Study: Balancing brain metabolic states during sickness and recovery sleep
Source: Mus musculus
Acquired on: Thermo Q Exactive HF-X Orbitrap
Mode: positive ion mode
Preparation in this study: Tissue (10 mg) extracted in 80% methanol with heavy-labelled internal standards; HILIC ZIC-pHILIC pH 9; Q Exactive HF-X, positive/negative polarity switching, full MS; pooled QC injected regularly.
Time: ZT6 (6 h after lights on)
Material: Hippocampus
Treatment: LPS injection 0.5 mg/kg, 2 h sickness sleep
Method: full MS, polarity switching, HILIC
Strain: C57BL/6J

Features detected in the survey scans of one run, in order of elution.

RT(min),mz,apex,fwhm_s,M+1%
2.88,438.2970,3.8e5,6,-
2.88,272.1852,3.5e5,26,-
2.88,256.1652,3.0e5,27,-
2.90,101.0345,3.6e6,10,-
2.90,210.0793,3.6e6,6,-
2.90,140.0818,2.6e6,18,-
2.90,115.0501,1.5e6,8,-
2.90,100.0630,1.3e6,6,-
2.90,164.0930,1.1e6,18,-
2.90,126.0661,1.1e6,19,-
2.90,179.0926,1.0e6,15,-
2.90,114.1025,9.2e5,15,-
2.90,193.1334,8.9e5,30,-
2.90,130.0974,8.2e5,17,-
2.90,138.0661,7.9e5,18,-
2.90,89.0709,7.8e5,19,-
2.90,71.0603,5.8e5,8,-
2.90,119.0814,4.7e5,16,-
2.90,155.0926,4.6e5,13,-
2.90,96.0556,4.4e5,7,-
2.90,112.0505,4.1e5,16,-
2.90,72.0443,4.0e5,11,-
2.90,141.1133,3.8e5,9,-
2.90,68.0495,3.5e5,10,-
2.90,120.0556,3.5e5,17,-
2.90,164.1011,3.2e5,11,-
2.92,106.0862,2.2e6,7,-
2.92,76.0392,1.6e6,7,-
2.92,400.3414,1.6e6,8,-
2.92,544.3391,1.3e6,6,-
2.92,480.3076,1.3e6,12,35
2.92,482.3234,9.9e5,15,-
2.92,167.0926,8.9e5,18,-
2.92,217.1192,8.1e5,17,-
2.92,231.1234,6.5e5,8,-
2.92,184.0734,4.6e5,7,-
2.94,378.0706,4.5e6,4,-
2.94,372.3104,4.3e6,4,-
2.94,361.0440,4.2e6,4,-
2.94,103.0946,3.3e6,4,-
2.94,146.1175,3.0e6,4,-
2.94,310.1773,2.9e6,4,-
2.94,130.0862,2.8e6,11,-
2.94,454.2919,2.2e6,6,-
2.94,184.1695,2.1e6,3,-
2.94,176.0375,1.7e6,4,-
2.94,240.2320,1.4e6,3,-
2.94,228.1230,1.3e6,4,-
2.94,398.3261,1.1e6,4,-
2.94,125.0839,9.2e5,12,-
2.94,520.3389,7.5e5,4,-
2.94,353.3521,7.1e5,6,-
2.94,81.0698,6.7e5,8,-
2.94,79.0212,5.8e5,409,-
2.94,300.2009,4.9e5,10,-
2.94,142.0863,4.5e5,29,-
2.94,111.0803,3.6e5,39,-
2.96,124.0522,5.4e6,4,-
2.96,298.0963,4.7e6,3,-
2.96,127.0501,4.6e6,3,-
2.96,202.1711,4.4e6,4,-
2.96,159.0763,3.4e6,8,-
2.96,402.2115,2.7e6,4,-
2.96,170.1174,2.2e6,3,-
2.96,187.0964,2.0e6,6,-
2.96,188.1281,2.0e6,3,-
2.96,201.3468,1.9e6,4,-
2.96,80.0494,1.9e6,4,-
2.96,277.1027,1.9e6,3,-
2.96,139.0501,1.8e6,3,-
2.96,343.2950,1.8e6,4,-
2.96,309.1539,1.7e6,3,-
2.96,147.0762,1.5e6,6,-
2.96,142.1225,1.4e6,7,-
2.96,494.3234,1.4e6,4,-
2.96,96.0443,1.3e6,4,-
2.96,204.1231,1.2e6,7,-
2.96,148.0426,1.1e6,4,-
2.96,213.1133,1.1e6,7,-
2.96,126.0742,1.1e6,7,-
2.96,147.0653,1.1e6,6,-
2.96,97.0396,1.1e6,6,-
2.96,245.1494,9.8e5,8,-
2.96,209.1028,6.1e5,12,-
2.96,200.1646,5.8e5,7,-
2.96,110.0600,5.7e5,8,-
2.96,219.1344,5.7e5,7,-
2.96,160.0967,5.5e5,8,-
2.96,158.0811,5.4e5,10,-
2.96,108.0807,5.2e5,28,-
2.96,244.2268,4.5e5,9,-
2.96,121.0643,3.9e5,11,-
2.96,112.0756,3.5e5,26,-
2.96,117.0909,3.3e5,39,-
2.97,136.0617,1.0e6,6,-
2.97,138.0340,8.6e5,7,-
2.97,128.0705,6.4e5,7,-
2.97,172.0967,5.2e5,7,-
2.97,122.0600,3.2e5,25,-
2.99,116.0705,9.4e5,13,-
